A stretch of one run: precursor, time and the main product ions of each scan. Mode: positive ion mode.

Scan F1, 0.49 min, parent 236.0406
```text
    176.9867;100
    193.0272;83
    125.0011;83
    125.0114;53
    97.0085;45
    152.9983;45
    175.0061;37
    148.9898;30
    163.9732;30
    135.9669;25
    88.9658;20
    113.9647;20
    174.9858;18
    177.0228;18
    116.9750;17
    193.0510;17
    206.9277;17
    132.9534;16
    145.9660;16
    167.0547;16
    109.1004;16
    115.0590;16
    165.0643;16
    200.0017;16
    136.9510;15
    163.9844;15
    175.0324;15
    177.9977;15
    218.0167;15
    139.0677;14
    112.1158;13
    146.9998;13
    153.0199;13
    173.0049;13
    194.9828;13
    160.9969;13
```

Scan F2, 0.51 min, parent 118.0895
```text
    118.0863;100
    105.5418;13
    113.9615;8
    71.3960;2
```

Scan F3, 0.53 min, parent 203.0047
```text
    136.9549;100
    154.9649;65
    116.9702;38
    113.9628;35
    159.9697;34
    133.9732;29
    131.9747;23
    84.0793;23
    125.9605;21
    148.9765;19
    148.9893;18
    132.9668;17
    150.9902;17
    90.9439;17
    132.9951;14
    151.0011;14
    162.9675;13
    132.9773;13
    104.9676;13
    102.9761;12
    104.9835;12
    160.9852;11
    197.0093;11
    118.9408;11
    97.9700;11
    150.9561;10
    101.9711;9
    146.9980;9
    176.9855;8
    115.9804;8
    167.0290;8
    137.1039;8
    139.9863;8
    84.9773;8
    108.9566;8
    151.0136;8
```

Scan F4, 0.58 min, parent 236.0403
```text
    176.9874;100
    165.0413;80
    166.0639;64
    125.0028;51
    165.0620;50
    108.9553;38
    194.9926;37
    123.0152;31
    165.0316;31
    86.9930;29
    218.9868;28
    105.0007;27
    190.9934;27
    175.0195;26
    153.0152;25
    167.0617;22
    162.9605;22
    176.1034;21
    130.0884;19
    146.0289;19
    205.1435;19
    208.1075;18
    144.0709;18
    163.0741;17
    195.0470;17
    148.0205;16
    158.9696;16
    195.9995;16
    88.9875;16
    148.9906;16
    163.0467;16
    193.0850;16
    212.0012;16
    217.1496;15
    84.9576;15
    152.9991;15
```

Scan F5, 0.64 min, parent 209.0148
```text
    122.9247;100
    121.9727;26
    152.0292;24
    96.0480;22
    169.0989;22
    151.0474;20
    138.9810;17
    117.0578;16
    122.9366;16
    108.8911;4
    178.7910;4
    187.2022;4
    197.0124;4
```

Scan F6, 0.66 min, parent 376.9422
```text
    209.0091;100
    122.9243;36
    206.8854;26
    208.8825;10
    124.9227;8
    208.9755;7
    211.0071;6
    290.8457;5
    210.0115;5
    231.9901;4
```

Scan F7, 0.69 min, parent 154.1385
```text
    95.0600;100
    110.0718;35
    137.0947;25
    122.0724;18
    96.0649;9
    93.0442;6
    152.1165;6
    136.0900;5
    123.0724;5
    81.0486;4
    82.0673;4
    108.0831;4
    82.0537;3
    83.0603;3
    111.0864;3
    152.1265;3
```

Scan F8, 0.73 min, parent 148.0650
```text
    84.0448;100
    130.0501;16
    102.0558;11
    85.0478;6
    85.0290;4
```

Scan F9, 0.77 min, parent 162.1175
```text
    103.0391;100
    102.0917;67
    85.0287;45
    98.0593;7
    104.0442;6
    116.0720;6
    160.0950;6
    121.0519;4
    86.0336;3
    142.0655;3
```

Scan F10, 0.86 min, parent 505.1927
```text
    162.0765;100
    144.0665;24
    98.0603;24
    116.0707;18
    183.0857;5
    163.0790;5
    191.1009;5
    144.0466;3
    127.0888;3
    145.0735;3
```

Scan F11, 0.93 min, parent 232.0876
```text
    186.0770;100
    172.0609;28
    187.0815;21
    127.0335;10
    144.0654;9
    186.1038;7
    142.0873;7
    168.0686;5
    158.0813;4
    98.0587;3
    128.0342;3
    96.0826;3
```

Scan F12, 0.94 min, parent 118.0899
```text
    116.0744;100
    101.0550;92
    115.0574;71
    98.0674;68
    116.1057;50
    101.9712;21
```

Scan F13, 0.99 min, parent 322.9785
```text
    112.0520;100
    224.9690;55
    231.9666;54
    223.9599;43
    203.9821;40
    205.9876;39
    277.9725;39
    178.9623;38
    151.9771;37
    177.9942;35
    206.9583;33
    203.9699;31
    232.9682;31
    177.9581;30
    306.1166;26
    180.9704;22
    288.1053;21
    205.9576;20
    220.9765;19
    72.9364;18
    163.9663;17
    108.9583;16
    187.9743;15
    95.0222;14
    228.9963;14
    250.9886;14
    162.9674;14
    223.9749;14
    134.9965;13
    240.0856;13
    177.9675;12
    160.9520;12
    85.0325;12
    99.0426;12
    116.9642;12
    123.9453;12
```

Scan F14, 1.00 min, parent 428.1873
```text
    136.0616;100
    410.1685;81
    248.1124;72
    348.0717;34
    266.1251;20
    293.0082;19
    97.0270;17
    87.0464;14
    428.1850;11
    230.0973;11
    98.0613;11
    175.0159;11
    292.0177;10
    109.0285;10
    195.0042;9
    230.1111;9
    233.0801;9
    181.0565;9
    126.0554;8
    392.1543;8
    102.0794;7
    284.9468;7
    149.0467;7
    131.0312;6
    411.1671;6
    136.9510;6
    152.0745;6
    197.9180;6
    205.0952;6
    258.9277;6
    112.0737;6
    184.1006;6
    189.0583;6
    217.0572;6
    212.1283;6
    152.0576;6
```

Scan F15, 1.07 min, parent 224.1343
```text
    165.0553;100
    121.0654;57
    93.0700;52
    91.0546;38
    79.0530;25
    166.0649;16
    222.0700;16
    121.0799;15
    119.0501;15
    166.0531;15
    92.0635;10
    151.1020;10
    91.0644;10
    97.0271;10
    113.0644;10
    149.0242;10
    163.0663;10
    89.0395;9
    120.0496;9
    123.0317;9
    130.0500;9
    165.0820;9
    183.0863;9
    84.0485;9
    135.0391;9
    194.9828;9
    222.1134;9
    93.0797;9
    95.0499;9
    106.0630;9
    129.0968;9
    130.0726;9
    134.0288;9
    142.0313;9
    148.9682;8
    90.0462;8
```

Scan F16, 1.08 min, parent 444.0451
```text
    118.0869;100
    97.0291;58
    325.0415;41
    213.0182;31
    152.0564;27
    119.0855;19
    147.0759;19
    379.1535;17
    173.0926;16
    347.0225;12
    400.1510;10
    275.9997;10
    119.0947;9
    185.9726;9
    201.0921;9
    110.0394;9
    199.0589;8
    202.0745;8
    85.0465;8
    176.0648;8
    182.0480;8
    325.0786;8
    399.1656;8
    98.0325;8
    163.0956;8
    205.9226;8
    231.0955;8
    345.1580;7
    119.1122;7
    169.0670;7
    177.0391;7
    279.1137;7
    291.9220;7
    316.1376;7
    129.0585;7
    164.0569;7
```

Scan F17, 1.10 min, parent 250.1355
```text
    204.1239;100
    118.0859;98
    232.1165;87
    84.0429;69
    172.0953;60
    230.1052;54
    109.0604;48
    108.9645;45
    231.1053;44
    148.9887;43
    185.0988;43
    216.0007;41
    199.1064;38
    201.0964;38
    117.0180;37
    240.1323;37
    112.0931;36
    145.0685;36
    196.1024;36
    91.0513;35
    106.9351;35
    121.0867;35
    231.1770;35
    107.0618;34
    131.0452;34
    170.0817;34
    215.0546;34
    245.0798;34
    246.0825;34
    111.0663;31
    117.0561;31
    129.0829;31
    165.0506;31
    202.1311;31
    204.1733;31
    120.0647;30
```

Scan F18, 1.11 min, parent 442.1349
```text
    118.0860;100
    97.0285;31
    325.0443;22
    397.1508;18
    397.1606;16
    379.1387;10
    213.0154;7
    119.0893;6
    227.0642;5
    398.1562;5
    151.0648;4
    113.0334;3
```

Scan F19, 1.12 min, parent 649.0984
```text
    325.0443;100
    97.0290;69
    326.0453;22
    325.0686;14
    213.0188;11
    416.9016;10
    325.0869;9
    209.0560;7
    325.0995;7
    328.0956;6
    477.5640;5
    560.5776;5
    531.0910;5
    550.1375;4
    228.0755;4
    323.0421;4
    113.0416;4
    137.0729;4
    193.0999;4
    98.0295;4
    279.9916;4
    327.0633;4
    385.0885;4
    326.1227;4
    154.0898;4
    394.9683;4
    433.0267;4
    480.9487;4
    126.0520;3
    239.0991;3
    326.0923;3
    395.1660;3
    209.1157;3
    366.9467;3
    500.9154;3
    118.0902;3
```

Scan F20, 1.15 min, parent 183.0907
```text
    113.9680;100
    159.9691;59
    87.0436;58
    124.9527;40
    142.0495;39
    98.9912;38
    131.9861;38
    95.0469;36
    99.9470;35
    129.0464;35
    115.9656;34
    121.0311;34
    85.0874;33
    121.0985;33
    123.0809;33
    115.0524;30
    132.9887;30
    110.0555;28
    165.0565;28
    162.9979;27
    148.9738;25
    132.9658;24
    148.9626;24
    181.0682;24
    111.0437;17
    154.9899;8
```

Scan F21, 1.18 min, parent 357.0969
```text
    312.1389;100
    313.0964;68
    295.0861;60
    253.0647;35
    314.0984;23
    312.1602;22
    314.1302;22
    227.0074;18
    207.0574;17
    113.0172;17
    280.0602;15
    145.0536;15
    268.0700;15
    297.1084;13
    209.0027;12
    133.0488;12
    145.0768;12
    173.0915;11
    296.0888;11
    127.0316;10
    98.0059;10
    299.0593;10
    181.0669;10
    285.0964;10
    313.1391;8
    248.0894;8
    286.1082;8
    303.0638;8
    88.0398;7
    312.1762;7
    155.0414;7
    278.0967;7
    310.0701;7
    260.1953;7
    272.1148;7
    303.1305;7
```

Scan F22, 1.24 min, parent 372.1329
```text
    328.1322;100
    269.0587;36
    310.1294;28
    329.1354;22
    223.0539;21
    143.0303;20
    118.0873;14
    203.0888;12
    328.1531;11
    156.0121;11
    223.0659;10
    168.0549;9
    84.0396;9
    236.0859;9
    311.1242;9
    270.0641;8
    112.0530;7
    262.1190;7
    208.1185;7
    205.0448;7
    191.1203;6
    226.0985;6
    205.0777;6
    263.1297;6
    84.0499;6
    148.0373;6
    196.0638;6
    210.0687;6
    293.9185;6
    329.0058;6
    244.0049;5
    256.9657;5
    237.0984;5
    255.0112;5
    324.0857;5
    146.9757;5
```

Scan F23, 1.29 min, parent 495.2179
```text
    246.0925;100
    202.1035;46
    451.2134;29
    451.2764;21
    333.9874;19
    495.2115;18
    121.0792;17
    307.1494;17
    281.8595;16
    277.0281;15
    173.0029;13
    131.0504;13
    247.0884;12
    329.9544;12
    168.0574;11
    452.2173;11
    99.0430;11
    321.9644;11
    136.0532;11
    165.0997;11
    137.0675;10
    219.9036;10
    237.0182;10
    190.1311;9
    476.1365;9
    289.1093;9
    306.9886;9
    395.9850;9
    451.3257;9
    75.0610;9
    147.0592;9
    175.0223;9
    189.1235;9
    205.1237;9
    153.0426;8
    270.9897;8
```

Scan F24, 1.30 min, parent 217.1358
```text
    176.9881;100
    217.1331;63
    158.0798;58
    132.9952;35
    130.1006;33
    194.9948;31
    158.1085;29
    158.0936;28
    116.0677;28
    175.1423;25
    130.9789;25
    114.9842;21
    130.0554;20
    175.1175;19
    112.0785;18
    130.1285;15
    124.0423;13
    136.9564;13
    148.9943;13
    170.0937;13
    150.9854;12
    142.0824;12
    199.1258;12
    177.0167;12
    107.0633;11
    199.9995;11
    157.0972;11
    191.0356;11
    115.9771;11
    128.9629;11
    145.9734;11
    158.9812;11
    177.9875;11
    140.0044;10
    159.0970;10
    174.9878;10
```

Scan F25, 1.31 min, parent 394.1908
```text
    310.1400;100
    358.1652;93
    149.0276;80
    215.1038;71
    208.0606;66
    149.0221;64
    154.0857;60
    103.0891;58
    169.0989;54
    340.1480;40
    152.0670;40
    192.0611;36
    97.0279;34
    377.1556;33
    213.0914;32
    247.0763;32
    186.0751;31
    236.1109;31
    171.1109;30
    238.0739;30
    150.0529;29
    212.9205;29
    392.1853;29
    182.0810;28
    86.0580;28
    229.1240;26
    215.9894;25
    240.0896;25
    154.1202;24
    348.0650;24
    176.0709;23
    209.0626;23
    301.9881;23
    310.0674;23
    330.1268;23
    179.0572;22
```

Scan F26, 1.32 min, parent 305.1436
```text
    227.1020;100
    287.1248;54
    269.1142;47
    209.0981;26
    227.1226;26
    149.0720;25
    251.0975;24
    163.0855;20
    233.0895;20
    161.0725;18
    191.0809;16
    287.1741;16
    221.0917;15
    119.0590;14
    133.0750;13
    123.0561;11
    188.0917;11
    84.0810;11
    132.0750;11
    153.0678;10
    159.0526;10
    161.0813;10
    120.0661;10
    233.1021;9
    241.1201;9
    207.0929;9
    201.0964;8
    108.0572;8
    85.0620;7
    95.0603;7
    137.0764;7
    177.1063;7
    287.0904;7
    150.9703;7
    197.0811;7
    204.0399;7
```

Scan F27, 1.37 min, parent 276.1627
```text
    176.9835;100
    100.0746;100
    195.1113;89
    258.1460;76
    129.1016;71
    130.0505;38
    213.1213;38
    84.0449;33
    203.0007;32
    130.0876;31
    163.9736;30
    112.0743;28
    259.1270;28
    194.9953;26
    153.1024;26
    259.1463;24
    147.1122;21
    240.1310;19
    153.9523;17
    171.0751;16
    196.1133;15
    219.0275;15
    136.0712;14
    149.0214;13
    241.1395;13
    86.0618;12
    182.0808;12
    236.0304;12
    216.0884;11
    178.9991;11
    259.1125;11
    108.0811;10
    108.9569;10
    135.0925;8
    216.1469;8
    147.1316;8
```

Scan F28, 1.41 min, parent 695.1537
```text
    348.0700;100
    136.0617;40
    349.0709;13
    348.1038;9
```

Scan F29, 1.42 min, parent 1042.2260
```text
    348.0698;100
    695.1311;20
    349.0721;12
    136.0620;8
    696.1316;5
    350.0746;3
```

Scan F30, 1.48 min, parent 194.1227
```text
    135.0470;100
    107.0488;89
    136.0475;30
    122.0369;23
    111.0099;22
    119.0253;22
    83.0606;19
    110.0571;19
    91.0513;18
    107.0760;18
    147.0221;17
    107.0665;17
    164.9837;15
    175.0688;14
    105.0721;12
    136.1050;10
    119.0504;8
    128.8621;8
    165.1804;6
    135.0000;5
```

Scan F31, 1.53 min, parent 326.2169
```text
    282.2173;100
    223.1437;84
    95.0601;46
    283.2175;24
    223.1595;19
    111.0540;12
    279.0942;12
    223.1760;11
    326.2125;8
    282.2458;7
    224.1452;7
    284.2198;5
    199.1258;5
    154.0898;5
    170.0438;5
    135.0907;5
    280.1171;5
    143.0511;5
    200.0969;5
    205.9731;4
    217.1361;4
    267.1453;4
    284.1179;4
    260.0620;4
    270.9972;4
    111.0825;4
    282.8781;4
    308.0436;4
    225.1443;3
    291.0857;3
    280.2708;3
    124.0730;3
    199.9952;3
```

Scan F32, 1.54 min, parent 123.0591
```text
    123.0553;100
    80.0497;63
    96.0446;12
    78.0336;11
    106.0313;5
```

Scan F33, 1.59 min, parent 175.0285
```text
    111.0081;100
    139.0037;57
    129.0233;45
    130.0228;25
    114.0595;15
    117.0213;14
    140.0098;14
    84.0443;13
    168.0117;13
    87.0087;12
    112.0445;12
    128.0744;12
    101.0211;11
    143.0126;11
    147.0258;11
    100.9657;9
    129.1316;6
    112.0170;6
    111.0792;5
    138.9359;5
    157.0108;5
    120.0630;3
```

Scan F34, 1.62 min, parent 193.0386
```text
    139.0035;100
    129.0203;51
    135.0448;46
    111.0084;37
    157.0108;25
    107.0477;19
    130.0193;13
    130.0292;12
    129.0324;7
    147.0329;7
    133.0788;6
    109.0524;6
    159.0275;6
    106.8480;6
    170.9713;6
    152.0726;5
    107.0570;5
    126.0434;5
    150.1363;5
    100.0786;5
    125.0006;5
    115.0032;4
    140.0080;4
```

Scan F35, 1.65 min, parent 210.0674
```text
    129.0187;100
    157.0128;75
    147.0299;41
    138.9997;24
    149.0317;10
    175.0162;10
    101.9603;10
    168.0633;10
    114.9999;9
    195.0469;9
    190.0615;9
    166.1596;8
    156.9898;8
    144.0727;8
    175.1195;8
    111.0115;6
    111.0260;6
    129.0463;6
    129.1733;5
    158.0137;5
    125.1102;4
    193.1446;4
    138.9449;4
    102.8837;4
    128.8343;3
    158.0330;3
```

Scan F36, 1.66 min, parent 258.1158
```text
    84.0443;100
    130.0517;38
    241.0808;23
    195.0765;18
    129.0655;14
    167.0785;10
    147.0782;8
    85.0471;6
    131.0521;4
    176.9831;4
    213.0858;3
    223.0704;3
```

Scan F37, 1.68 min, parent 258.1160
```text
    84.0446;100
    130.0499;72
    241.0815;30
    129.0659;16
    223.0737;13
    195.0742;12
    167.0839;12
    213.0861;9
    176.9841;7
    85.0469;7
    147.0766;6
    190.1262;4
    224.0744;4
    242.0877;4
    131.0515;3
    159.9729;3
```

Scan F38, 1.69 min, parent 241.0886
```text
    84.0457;100
    116.9710;52
    130.0594;43
    129.0637;40
    182.0438;29
    101.0734;28
    141.0642;26
    123.0503;25
    157.9733;25
    150.0557;24
    191.9677;23
    239.1015;23
    125.0794;22
    178.0528;22
    107.0443;22
    146.9571;21
    130.0499;20
    199.0437;20
    205.1237;20
    223.0726;20
    125.9729;19
    180.1055;19
    211.9521;19
    114.0285;19
    158.9889;19
    177.0004;19
    131.0539;18
    85.0493;17
    148.9607;17
    218.9807;16
    159.9691;14
    182.8337;14
    185.9830;14
    132.1603;12
    93.9249;9
    194.1500;8
```

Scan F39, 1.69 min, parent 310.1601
```text
    121.0761;100
    250.1183;79
    232.1078;57
    238.1201;26
    122.0817;25
    233.0955;19
    130.0497;14
    84.0437;11
    164.0813;11
    220.1062;11
    104.0484;11
    91.0526;10
    92.0523;10
    94.0608;10
    186.0965;9
    187.0890;9
    106.0660;8
    109.0752;8
    276.0881;7
    145.0846;7
    175.0862;7
    93.0568;6
    202.9917;5
    230.9791;5
    77.0434;5
    196.9285;5
    263.9547;5
    179.9658;5
    231.0094;5
    228.0824;4
    239.1251;4
    247.9857;4
    96.0525;4
    259.0361;4
    104.0593;4
    116.0463;4
```

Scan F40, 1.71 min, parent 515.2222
```text
    258.1081;100
    255.0993;20
    259.1123;18
    241.0785;16
    130.0490;14
    258.1337;12
    147.0754;10
    256.1003;9
    126.0557;8
    84.0437;8
    250.1201;7
    195.0799;6
    213.0882;6
    245.0174;5
    101.0711;4
    212.1066;4
    260.1082;4
    129.0603;4
    238.0683;4
    167.0824;4
```
